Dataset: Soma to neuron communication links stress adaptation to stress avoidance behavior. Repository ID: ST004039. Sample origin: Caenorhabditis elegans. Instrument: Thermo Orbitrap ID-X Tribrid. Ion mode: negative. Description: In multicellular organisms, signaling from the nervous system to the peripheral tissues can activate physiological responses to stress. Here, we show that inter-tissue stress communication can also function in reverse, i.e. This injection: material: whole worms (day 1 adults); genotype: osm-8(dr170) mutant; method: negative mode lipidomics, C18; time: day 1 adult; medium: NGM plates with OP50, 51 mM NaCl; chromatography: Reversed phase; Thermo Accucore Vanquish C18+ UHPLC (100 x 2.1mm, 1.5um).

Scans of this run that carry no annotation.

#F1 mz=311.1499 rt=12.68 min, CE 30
peak_mz|RelativeIntensity (%)
50.954|83
168.907|82
267.199|100
272.045|90

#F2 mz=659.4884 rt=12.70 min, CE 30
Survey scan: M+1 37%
peak_mz|RelativeIntensity (%)
142.326|100
171.837|92

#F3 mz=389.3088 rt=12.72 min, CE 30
peak_mz|RelativeIntensity (%)
59.014|100
78.107|6
87.009|9
358.300|8

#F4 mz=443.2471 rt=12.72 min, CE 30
peak_mz|RelativeIntensity (%)
59.014|40
88.334|14
110.568|15
151.213|14
156.627|15
294.554|14
359.154|100
427.215|29

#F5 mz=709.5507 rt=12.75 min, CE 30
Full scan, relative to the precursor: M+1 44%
peak_mz|RelativeIntensity (%)
107.525|14
229.621|14
241.218|52
288.293|100

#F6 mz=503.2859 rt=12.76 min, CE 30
peak_mz|RelativeIntensity (%)
59.014|100
61.988|71
74.679|52
113.061|81
130.232|50
146.433|64

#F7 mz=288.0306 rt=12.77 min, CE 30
peak_mz|RelativeIntensity (%)
59.014|100
185.963|5
203.973|9
227.973|18
228.980|4

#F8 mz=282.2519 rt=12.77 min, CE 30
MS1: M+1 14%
peak_mz|RelativeIntensity (%)
70.213|6
106.310|7
128.655|7
163.655|6
271.351|7
282.252|100

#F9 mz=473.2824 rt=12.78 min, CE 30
peak_mz|RelativeIntensity (%)
59.014|29
87.009|11
90.952|8
298.081|9
473.283|100

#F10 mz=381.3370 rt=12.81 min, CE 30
peak_mz|RelativeIntensity (%)
61.988|23
77.878|18
120.153|17
161.104|22
204.002|19
217.002|44
381.340|100

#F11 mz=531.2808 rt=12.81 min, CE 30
peak_mz|RelativeIntensity (%)
59.014|100
61.988|53
87.009|54

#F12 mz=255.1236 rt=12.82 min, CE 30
peak_mz|RelativeIntensity (%)
173.045|92
255.124|100

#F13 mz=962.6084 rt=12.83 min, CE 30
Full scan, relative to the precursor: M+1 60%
peak_mz|RelativeIntensity (%)
141.017|100
222.981|35
494.586|34
596.284|35

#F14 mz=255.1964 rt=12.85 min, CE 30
peak_mz|RelativeIntensity (%)
87.009|10
255.198|100

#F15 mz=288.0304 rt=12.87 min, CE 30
peak_mz|RelativeIntensity (%)
59.014|100
74.915|2
185.963|4
191.836|2
203.972|12
227.973|17
228.981|5

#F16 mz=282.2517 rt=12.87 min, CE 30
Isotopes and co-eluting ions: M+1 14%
peak_mz|RelativeIntensity (%)
110.032|7
114.990|7
150.996|7
226.255|7
282.251|100

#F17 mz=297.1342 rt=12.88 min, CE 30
peak_mz|RelativeIntensity (%)
117.082|100

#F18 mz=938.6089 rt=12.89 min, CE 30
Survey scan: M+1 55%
peak_mz|RelativeIntensity (%)
102.355|15
141.017|100
275.460|16
530.542|13

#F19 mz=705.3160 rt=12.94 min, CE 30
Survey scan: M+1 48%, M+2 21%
peak_mz|RelativeIntensity (%)
108.097|21
158.975|29
274.705|28
561.199|100
629.261|88
645.302|98

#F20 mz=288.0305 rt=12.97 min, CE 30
peak_mz|RelativeIntensity (%)
59.014|100
108.021|2
144.974|3
175.817|2
185.962|3
203.974|13
227.973|15
228.980|6

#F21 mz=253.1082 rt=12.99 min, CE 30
peak_mz|RelativeIntensity (%)
55.151|20
55.736|19
56.219|19
139.576|28
152.299|23
209.155|100

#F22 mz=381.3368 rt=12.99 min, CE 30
peak_mz|RelativeIntensity (%)
187.791|23
324.105|23
381.336|100

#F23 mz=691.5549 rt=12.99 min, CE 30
peak_mz|RelativeIntensity (%)
79.897|36
93.060|36
100.933|52
241.217|100
242.220|71
269.250|87
270.253|76
408.943|45

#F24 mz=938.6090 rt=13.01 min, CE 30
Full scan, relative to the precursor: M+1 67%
peak_mz|RelativeIntensity (%)
141.017|100
261.982|4
616.599|4

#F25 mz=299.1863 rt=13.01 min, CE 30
peak_mz|RelativeIntensity (%)
59.014|63
87.009|46
111.081|28
113.061|33
197.886|27
217.003|54
281.175|35
299.190|100

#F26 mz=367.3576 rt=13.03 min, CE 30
peak_mz|RelativeIntensity (%)
367.289|23
367.359|100

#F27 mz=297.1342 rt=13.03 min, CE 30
peak_mz|RelativeIntensity (%)
253.185|81
297.131|100

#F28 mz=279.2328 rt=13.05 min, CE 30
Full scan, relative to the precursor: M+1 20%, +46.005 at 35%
peak_mz|RelativeIntensity (%)
59.014|12
61.960|10
101.899|12
154.000|11
279.233|100

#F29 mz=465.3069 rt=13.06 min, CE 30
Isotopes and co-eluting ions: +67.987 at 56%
peak_mz|RelativeIntensity (%)
50.041|19
59.014|100
310.121|22
314.947|19

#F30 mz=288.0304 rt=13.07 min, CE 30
peak_mz|RelativeIntensity (%)
59.014|100
81.935|2
85.074|2
185.962|4
203.952|3
203.973|12
227.973|14
228.981|4
229.993|2

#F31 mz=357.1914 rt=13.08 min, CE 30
peak_mz|RelativeIntensity (%)
57.035|44
59.014|100
87.009|49
143.072|46
251.944|28
357.189|65

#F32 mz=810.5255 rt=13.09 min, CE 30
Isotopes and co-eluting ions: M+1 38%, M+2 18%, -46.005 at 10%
peak_mz|RelativeIntensity (%)
140.012|6
261.783|3
267.233|100
268.237|5
281.249|51
281.286|4
282.253|5
303.234|16
364.309|4
715.678|4
728.519|26
729.529|5

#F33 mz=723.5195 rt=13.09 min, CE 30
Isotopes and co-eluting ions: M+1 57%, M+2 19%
peak_mz|RelativeIntensity (%)
153.050|93
156.062|100
247.125|87
300.821|96

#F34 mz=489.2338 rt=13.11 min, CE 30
peak_mz|RelativeIntensity (%)
59.014|100
87.009|57
114.153|27
143.071|36
275.251|27
412.063|31

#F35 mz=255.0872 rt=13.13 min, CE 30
peak_mz|RelativeIntensity (%)
59.014|100

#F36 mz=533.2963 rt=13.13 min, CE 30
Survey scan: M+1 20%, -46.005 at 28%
peak_mz|RelativeIntensity (%)
59.014|100
60.963|52
62.080|49
247.156|45

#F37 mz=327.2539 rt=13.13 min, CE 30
peak_mz|RelativeIntensity (%)
59.014|53
87.008|23
113.061|39
309.247|28
327.256|100

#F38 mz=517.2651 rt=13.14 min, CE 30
peak_mz|RelativeIntensity (%)
55.935|26
59.014|100
97.066|56
194.978|34
317.172|27

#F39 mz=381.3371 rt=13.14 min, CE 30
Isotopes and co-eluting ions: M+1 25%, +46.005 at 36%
peak_mz|RelativeIntensity (%)
57.588|16
67.435|18
75.032|20
111.812|18
381.335|100

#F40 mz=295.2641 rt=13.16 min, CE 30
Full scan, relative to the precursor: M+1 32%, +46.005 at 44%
peak_mz|RelativeIntensity (%)
87.009|20
295.265|100

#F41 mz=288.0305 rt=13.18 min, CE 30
peak_mz|RelativeIntensity (%)
59.014|100
83.020|2
185.963|4
203.973|10
227.973|14
228.981|5

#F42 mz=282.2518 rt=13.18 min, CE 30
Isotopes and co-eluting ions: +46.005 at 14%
peak_mz|RelativeIntensity (%)
50.029|6
71.390|5
82.346|6
87.169|6
88.805|5
102.832|6
121.498|6
121.956|5
282.252|100

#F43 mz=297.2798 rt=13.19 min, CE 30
peak_mz|RelativeIntensity (%)
59.014|46
152.979|41
240.954|38
297.280|100

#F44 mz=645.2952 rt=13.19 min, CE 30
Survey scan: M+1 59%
peak_mz|RelativeIntensity (%)
71.052|9
91.877|9
154.961|9
561.200|100
562.199|19
629.265|94
630.264|15
645.292|50

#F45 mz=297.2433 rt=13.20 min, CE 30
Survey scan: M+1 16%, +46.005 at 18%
peak_mz|RelativeIntensity (%)
59.014|4
297.243|100

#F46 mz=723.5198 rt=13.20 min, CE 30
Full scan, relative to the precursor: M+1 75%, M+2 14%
peak_mz|RelativeIntensity (%)
92.489|100
109.307|89
113.683|84
126.703|81
162.875|97
192.508|85

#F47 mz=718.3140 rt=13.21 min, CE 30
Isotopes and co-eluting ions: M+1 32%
peak_mz|RelativeIntensity (%)
295.110|85
327.375|90
372.238|75
381.362|87
404.748|100

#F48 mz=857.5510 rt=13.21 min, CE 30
peak_mz|RelativeIntensity (%)
152.995|5
269.249|5
279.233|100
279.269|6
280.237|47
281.250|16
283.265|34
295.264|35
296.268|24
305.250|8
520.340|5
775.546|28
782.565|5
783.573|26

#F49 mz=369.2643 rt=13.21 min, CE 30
peak_mz|RelativeIntensity (%)
59.014|100
69.408|34
70.155|31
79.229|34
81.635|32
108.038|30
344.456|34

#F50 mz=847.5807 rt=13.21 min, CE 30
peak_mz|RelativeIntensity (%)
281.249|92
282.252|100
283.255|58
284.259|18
594.462|6
772.583|10
773.584|32

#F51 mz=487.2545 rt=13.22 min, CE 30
peak_mz|RelativeIntensity (%)
59.014|100
391.945|33
442.828|29

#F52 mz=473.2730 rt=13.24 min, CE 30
peak_mz|RelativeIntensity (%)
55.757|28
55.762|27
59.014|100
74.185|24
185.333|25

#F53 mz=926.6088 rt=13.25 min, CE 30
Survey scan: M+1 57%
peak_mz|RelativeIntensity (%)
141.017|100
162.160|2
281.250|7
770.574|2

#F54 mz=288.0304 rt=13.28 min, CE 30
peak_mz|RelativeIntensity (%)
59.014|100
60.025|2
112.095|2
113.066|2
183.984|2
185.963|5
203.973|11
227.973|14
228.981|3
232.295|2
260.054|2

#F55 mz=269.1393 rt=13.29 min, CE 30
peak_mz|RelativeIntensity (%)
68.944|45
269.140|100

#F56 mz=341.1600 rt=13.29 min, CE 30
peak_mz|RelativeIntensity (%)
59.014|100

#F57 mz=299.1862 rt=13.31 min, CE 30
peak_mz|RelativeIntensity (%)
59.014|95
87.009|62
156.099|27
217.004|100
299.189|73

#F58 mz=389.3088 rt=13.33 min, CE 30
peak_mz|RelativeIntensity (%)
59.014|100
65.045|5
87.009|7
201.778|5

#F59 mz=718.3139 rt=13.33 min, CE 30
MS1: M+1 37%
peak_mz|RelativeIntensity (%)
125.006|64
199.225|71
255.234|100
414.556|70

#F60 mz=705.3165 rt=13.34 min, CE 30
peak_mz|RelativeIntensity (%)
158.978|58
235.011|57
319.019|61
414.820|56
561.201|92
645.297|100
